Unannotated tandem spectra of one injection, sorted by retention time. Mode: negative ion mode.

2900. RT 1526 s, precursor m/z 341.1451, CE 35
m/e,Int.
112.9389,4
118.9058,2
160.9430,2
178.9928,8
208.1508,2
295.1308,100
322.9948,4

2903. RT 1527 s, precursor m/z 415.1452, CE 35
m/e,Int.
298.8923,3
369.2073,100

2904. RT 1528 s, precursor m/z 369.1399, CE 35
m/e,Int.
112.9390,3
125.0562,3
148.9727,3
160.9672,13
233.1047,7
237.0629,100
240.1241,8
293.1900,5
323.1499,3
351.2643,3

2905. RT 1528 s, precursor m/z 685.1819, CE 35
m/e,Int.
217.0601,4
303.0923,6
321.0525,7
321.9557,3
345.1025,7
363.0839,4
436.9260,2
521.0681,18
522.1001,18
539.1631,6
540.1663,4
581.1878,20
582.2463,10
625.0846,29
626.1682,44
667.1574,85
668.2360,100

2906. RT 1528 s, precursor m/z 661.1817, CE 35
m/e,Int.
411.2651,3
435.3112,5
453.2036,4
471.1254,63
495.2626,6
507.4352,3
513.1689,25
535.1656,3
557.4517,2
567.2316,13
569.3189,3
585.1911,37
601.1021,3
611.1665,3
614.9355,3
619.1721,11
629.2643,100
643.2337,29

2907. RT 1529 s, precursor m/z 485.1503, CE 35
m/e,Int.
215.1178,2
236.8000,2
264.9486,2
323.1371,3
328.3297,3
329.1562,9
340.8021,3
369.1529,100
387.3358,3
432.0933,5
439.1041,11
441.3315,10
466.4580,5
467.2624,6

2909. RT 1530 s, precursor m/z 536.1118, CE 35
m/e,Int.
254.1011,16
323.1088,11
341.1998,31
342.1928,8
373.1562,31
374.1819,10
383.2612,12
384.2545,7
407.0820,32
408.2112,12
435.1421,11
452.1684,33
453.2061,17
458.1207,7
470.2321,100
471.2379,37
484.1707,18
485.2393,11
502.2071,48
503.2442,23
518.1100,80
519.2175,34

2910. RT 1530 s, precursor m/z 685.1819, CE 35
m/e,Int.
303.0274,4
321.1340,4
345.1270,6
363.1010,5
521.0766,19
522.2731,8
539.0241,6
540.1536,4
581.0589,15
582.2444,9
625.0638,14
626.2130,16
667.1156,100
668.1479,55

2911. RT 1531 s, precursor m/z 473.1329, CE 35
m/e,Int.
156.9943,4
175.0321,2
279.1208,28
357.1161,2
375.3109,4
393.2413,4
413.2431,2
427.2826,5
437.2125,7
455.1335,100

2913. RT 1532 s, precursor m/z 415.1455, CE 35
m/e,Int.
282.2085,3
283.2165,5
284.0854,3
299.1622,2
331.0644,2
369.2005,100
370.9720,3
397.1937,8

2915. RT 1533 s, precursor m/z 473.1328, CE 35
m/e,Int.
156.9283,4
174.9863,3
279.1806,23
375.2892,4
393.0949,4
413.2447,4
427.1909,2
437.2315,5
455.1064,100

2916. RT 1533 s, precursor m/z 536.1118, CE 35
m/e,Int.
254.2487,16
320.0455,10
323.0905,14
341.1021,34
342.2114,19
373.1376,31
374.1072,30
383.1796,17
384.2600,15
407.1415,32
408.1277,24
435.2272,14
452.1315,27
453.2086,40
470.1977,87
471.2083,100
484.1533,19
485.2416,22
502.1464,57
503.2595,50
518.1703,80
519.2106,94

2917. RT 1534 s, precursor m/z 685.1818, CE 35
m/e,Int.
303.0927,7
321.1798,8
322.0865,2
345.1072,7
363.1348,6
521.1700,21
522.2097,13
539.0609,5
540.1597,2
581.1350,18
582.1935,10
625.1188,13
626.2679,9
667.1358,100
668.1453,53

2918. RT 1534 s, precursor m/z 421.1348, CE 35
m/e,Int.
160.8645,2
178.9846,3
259.1777,5
266.9692,8
290.0134,2
297.9516,3
305.0065,2
311.1954,4
334.0641,37
341.2894,2
357.1436,13
360.6954,3
375.0878,100
376.0413,2
403.1835,2

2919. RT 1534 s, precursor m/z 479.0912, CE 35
m/e,Int.
179.0254,3
197.0481,9
231.1167,7
240.1507,4
263.0206,3
284.0994,19
323.1353,7
325.2218,7
331.9675,3
350.1361,17
351.1146,6
357.2953,22
363.1743,5
369.1047,75
395.2696,8
401.0841,32
413.2174,90
417.0903,7
435.1439,100
445.1739,8
460.1040,3
461.1014,30

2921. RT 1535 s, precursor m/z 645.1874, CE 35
m/e,Int.
381.1113,2
435.1450,3
453.1127,14
471.2580,3
513.1685,37
553.2073,2
567.2318,28
585.2036,100
603.2687,10
613.1348,3

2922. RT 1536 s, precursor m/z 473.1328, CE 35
m/e,Int.
156.9739,3
174.9306,3
261.1230,3
279.0929,28
349.0515,3
375.1666,5
377.2037,2
393.1728,3
395.1633,3
413.2356,5
427.1703,5
437.2196,7
455.1933,100

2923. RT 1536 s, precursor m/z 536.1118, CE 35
m/e,Int.
254.0700,18
323.1870,12
341.1608,30
342.2447,7
373.1713,35
374.1620,9
383.2421,14
407.0996,33
408.2317,9
426.3403,8
435.2267,11
452.1542,32
453.1647,14
461.0765,8
470.2537,100
471.3396,33
484.1109,25
485.2120,8
502.2451,56
503.1679,14
518.1182,97
519.2551,29

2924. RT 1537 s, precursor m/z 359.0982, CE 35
m/e,Int.
112.9330,17
118.9840,16
135.0767,6
137.0227,5
143.0106,4
179.0187,30
197.0490,100
297.0944,3
312.3165,6
313.2692,10
315.1713,8
330.2815,2
331.0628,3
341.1786,4
342.2610,2

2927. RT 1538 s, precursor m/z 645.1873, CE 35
m/e,Int.
321.1299,2
381.1674,3
435.2435,4
453.1658,12
513.2270,38
553.1514,2
567.2487,25
585.2468,100
603.2221,7

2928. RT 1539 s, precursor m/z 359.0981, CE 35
m/e,Int.
113.0181,20
125.1000,3
131.1125,8
135.0196,7
138.0810,5
178.9807,26
197.0695,100
200.0077,2
271.0897,3
283.0984,6
296.8608,2
298.1352,9
313.0827,7
314.9147,13
341.1474,5
342.2727,2

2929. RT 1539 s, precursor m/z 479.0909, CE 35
m/e,Int.
197.0590,9
231.0508,7
240.0534,4
263.0444,4
266.1644,3
284.1552,13
323.1377,7
325.2967,4
326.1150,3
350.1208,10
351.2164,5
357.2685,24
369.1926,68
389.2084,4
395.1419,8
401.0843,27
413.1772,79
417.2224,9
433.0997,4
435.1330,100
445.2251,6
461.0099,19

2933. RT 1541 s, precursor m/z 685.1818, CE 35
m/e,Int.
303.1046,5
321.0496,7
345.0037,6
363.0520,4
521.2192,20
539.1539,6
581.2763,18
625.1727,12
667.0854,100

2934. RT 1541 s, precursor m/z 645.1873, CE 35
m/e,Int.
381.1316,3
435.1978,2
453.1784,13
471.1346,2
513.2133,35
525.1920,3
567.2649,28
585.1885,100
603.1915,6
613.2554,3

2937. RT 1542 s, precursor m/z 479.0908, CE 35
m/e,Int.
197.1635,16
231.1885,4
262.9449,6
266.1808,4
284.0594,19
323.2025,10
325.2671,6
350.0220,10
351.1074,5
357.1870,26
363.1053,5
367.2375,4
369.2533,84
395.2086,12
401.1793,36
413.2431,96
417.0976,9
433.1661,4
435.0465,100
445.0558,6
460.3849,4
461.1424,26

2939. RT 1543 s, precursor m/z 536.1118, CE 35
m/e,Int.
197.0986,7
254.1226,17
272.1751,6
320.0930,6
323.1987,13
341.1660,29
357.2471,6
373.2089,34
383.2049,14
395.2067,6
407.0511,31
426.3088,6
433.1257,5
435.2588,8
452.2315,39
458.1573,7
461.0174,7
470.2867,100
484.0844,22
500.1368,5
502.1945,50
518.2056,87

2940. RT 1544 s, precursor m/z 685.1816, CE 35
m/e,Int.
303.0710,6
321.0855,8
345.0843,5
363.1892,3
521.1114,20
539.0474,8
581.2540,18
625.1566,14
667.0978,100

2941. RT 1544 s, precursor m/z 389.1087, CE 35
m/e,Int.
113.1179,21
118.9268,53
130.8307,8
143.0005,23
149.1431,13
153.0079,23
160.8921,20
162.8705,5
196.9738,14
209.2132,17
225.0630,5
227.0573,100
268.0090,9
299.0303,6
303.0555,5
311.1924,11
328.8138,6
343.2087,42
344.1292,14
345.0573,40
369.4445,6
371.2973,26

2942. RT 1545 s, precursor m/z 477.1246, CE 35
m/e,Int.
139.1591,7
156.9245,23
159.0516,7
161.0625,12
170.9679,6
174.9374,12
203.1832,6
217.0775,27
275.2370,9
277.1340,47
283.0840,6
301.1094,17
319.1632,19
337.1564,100
343.3930,9
356.2177,8
415.2120,7
417.1313,15
433.0471,7
445.2873,15
458.6997,19
459.3473,44

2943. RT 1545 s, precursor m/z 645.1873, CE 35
m/e,Int.
321.1126,4
380.9868,3
435.2217,3
453.2091,14
454.1761,5
482.0177,3
513.1923,35
514.2421,38
544.3714,3
567.2665,22
568.2252,26
585.1938,68
586.1723,100
603.3641,3
604.2860,9
614.3489,3

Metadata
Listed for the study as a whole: Petroselinum crispum, blank sample
Instrument: LTQ-FT (Thermo Fisher Scientific)
This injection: treatment: greenhouse grown; tissue: shoot; organism: Petroselinum crispum
Project: LC-MS analysis of parsley
